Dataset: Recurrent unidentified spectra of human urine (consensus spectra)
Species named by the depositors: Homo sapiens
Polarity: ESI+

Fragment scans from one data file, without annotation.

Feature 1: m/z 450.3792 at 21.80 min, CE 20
> 59.0092 : 8
> 62.0219 : 14
> 80.9480 : 16
> 97.9299 : 10
> 148.8215 : 7
> 160.1437 : 13
> 193.9241 : 14
> 208.8463 : 15
> 219.2182 : 8
> 248.1017 : 15
> 251.1654 : 13
> 256.2139 : 13
> 258.9435 : 14
> 409.1659 : 22
> 409.1928 : 17
> 412.1637 : 15
> 414.3011 : 64
> 450.3796 : 999

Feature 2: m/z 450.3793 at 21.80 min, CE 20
> 116.9269 : 10
> 124.8478 : 10
> 135.8865 : 9
> 207.2280 : 10
> 212.2374 : 29
> 262.7515 : 17
> 271.0075 : 10
> 321.3206 : 16
> 348.3986 : 18
> 395.9205 : 16
> 412.1650 : 26
> 414.9716 : 15
> 427.0140 : 20
> 427.1995 : 16
> 450.3794 : 999

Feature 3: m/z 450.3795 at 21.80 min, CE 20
> 61.9043 : 12
> 80.9480 : 29
> 85.0759 : 13
> 116.9871 : 20
> 126.8314 : 18
> 141.0198 : 12
> 146.9036 : 12
> 159.9220 : 19
> 275.1013 : 28
> 324.8934 : 21
> 363.6525 : 21
> 373.2529 : 17
> 414.3023 : 40
> 426.9063 : 19
> 428.1351 : 18
> 450.3795 : 999

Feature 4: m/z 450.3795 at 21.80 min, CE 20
> 57.0875 : 17
> 108.0668 : 20
> 325.2007 : 28
> 450.3797 : 999

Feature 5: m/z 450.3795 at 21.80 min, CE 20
> 103.9179 : 12
> 109.8788 : 20
> 117.0289 : 15
> 138.9330 : 13
> 143.1096 : 21
> 182.1353 : 14
> 228.0266 : 21
> 370.8772 : 21
> 450.3801 : 999

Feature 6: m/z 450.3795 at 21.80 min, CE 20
> 71.9088 : 8
> 98.1026 : 11
> 125.8578 : 13
> 152.0873 : 16
> 184.0116 : 9
> 191.1329 : 16
> 212.2370 : 24
> 232.8067 : 14
> 285.0625 : 16
> 369.3058 : 15
> 412.1647 : 22
> 412.4517 : 13
> 414.3007 : 46
> 427.2008 : 17
> 428.1371 : 15
> 437.6763 : 14
> 450.3790 : 999

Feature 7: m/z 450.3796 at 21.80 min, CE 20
> 54.0804 : 9
> 76.0964 : 8
> 123.8989 : 6
> 154.8714 : 10
> 178.2263 : 28
> 180.9379 : 9
> 212.2374 : 16
> 219.0440 : 9
> 225.2030 : 9
> 318.9246 : 10
> 327.0348 : 9
> 338.0578 : 9
> 339.6830 : 9
> 404.9769 : 9
> 409.0032 : 9
> 409.1621 : 12
> 412.1653 : 11
> 414.2994 : 10
> 427.0109 : 18
> 429.7458 : 9
> 450.3791 : 999

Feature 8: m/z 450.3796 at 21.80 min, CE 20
> 72.0927 : 28
> 85.0262 : 25
> 108.9894 : 28
> 230.1036 : 25
> 255.9917 : 25
> 349.8852 : 27
> 367.0173 : 28
> 389.9099 : 30
> 409.1605 : 30
> 414.2993 : 44
> 433.3517 : 29
> 444.3111 : 28
> 450.3796 : 999

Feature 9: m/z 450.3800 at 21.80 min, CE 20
> 68.8881 : 16
> 76.9516 : 16
> 105.0502 : 16
> 159.9328 : 11
> 279.3005 : 16
> 288.3076 : 21
> 414.3029 : 21
> 415.1999 : 16
> 450.3800 : 999

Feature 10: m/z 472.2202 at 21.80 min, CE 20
> 57.0487 : 69
> 71.0856 : 103
> 73.0180 : 62
> 85.0998 : 44
> 117.9850 : 47
> 134.9506 : 66
> 149.0237 : 887
> 167.0343 : 999
> 185.0807 : 71
> 220.8027 : 77
> 271.8630 : 67
> 279.1593 : 526
> 282.9056 : 218
> 300.9156 : 112
> 315.3289 : 82
> 329.1840 : 65
> 365.1092 : 66
> 382.7304 : 57
> 399.8078 : 59
> 412.3617 : 71
> 431.1197 : 324

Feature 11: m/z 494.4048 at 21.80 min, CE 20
> 58.0378 : 25
> 61.9167 : 22
> 84.8975 : 27
> 152.1881 : 28
> 173.8006 : 33
> 177.1117 : 44
> 178.2257 : 75
> 188.9770 : 23
> 319.2243 : 246
> 405.2789 : 32
> 424.7193 : 30
> 471.2784 : 42
> 494.4052 : 999

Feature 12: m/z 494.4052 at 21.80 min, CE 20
> 112.0434 : 14
> 113.9533 : 28
> 137.0630 : 28
> 287.9959 : 27
> 288.1211 : 14
> 291.1860 : 25
> 291.9315 : 25
> 299.6976 : 20
> 300.2605 : 29
> 318.2146 : 23
> 318.2410 : 25
> 319.2245 : 217
> 331.3366 : 23
> 338.3932 : 27
> 494.4051 : 999
